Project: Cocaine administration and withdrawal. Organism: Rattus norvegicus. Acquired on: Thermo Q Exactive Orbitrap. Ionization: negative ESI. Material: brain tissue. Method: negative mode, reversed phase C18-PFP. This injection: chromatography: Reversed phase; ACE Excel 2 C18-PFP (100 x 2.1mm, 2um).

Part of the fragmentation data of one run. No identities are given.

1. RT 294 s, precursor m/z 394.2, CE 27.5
376.2	100
265.1	60
128.0	31
350.2	23
377.2	9
266.3	5

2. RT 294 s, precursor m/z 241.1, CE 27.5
129.0	100
223.1	77
111.1	7
197.1	6
195.1	5

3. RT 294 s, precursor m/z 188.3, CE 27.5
188.3	100
169.1	3
143.0	1
171.1	1
125.1	1

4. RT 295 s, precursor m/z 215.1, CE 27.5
197.1	100
169.1	34
179.2	6
195.1	5

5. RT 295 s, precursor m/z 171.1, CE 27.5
171.1	100
127.0	2
153.1	1
124.9	1
126.0	1

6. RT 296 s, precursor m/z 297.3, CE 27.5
151.0	100
225.1	48
152.1	5
253.2	4

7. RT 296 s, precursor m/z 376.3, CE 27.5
358.1	100
314.3	39
343.1	36
301.1	28
359.3	20
360.3	17
333.3	13
344.3	12
331.2	10
298.0	9
313.3	8
311.1	7
332.1	6
233.2	6

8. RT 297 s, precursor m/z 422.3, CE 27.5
316.1	100
123.9	43
256.0	36
202.9	26
232.1	24
317.1	19
377.2	6
390.0	6
151.0	5
257.1	5
392.0	4

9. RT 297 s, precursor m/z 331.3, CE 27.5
313.3	100
314.3	28
273.2	5

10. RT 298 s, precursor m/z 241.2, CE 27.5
127.0	100
223.1	43
184.2	29
113.0	27
224.0	9
225.1	9
129.0	9
197.3	7
143.1	5
196.1	5
128.0	4
155.1	4
195.1	4

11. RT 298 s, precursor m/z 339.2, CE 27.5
277.3	100
321.3	41
265.2	20
278.3	19
322.3	7
295.2	5

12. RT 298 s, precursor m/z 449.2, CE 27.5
385.2	100
243.0	24
386.2	24
431.2	7
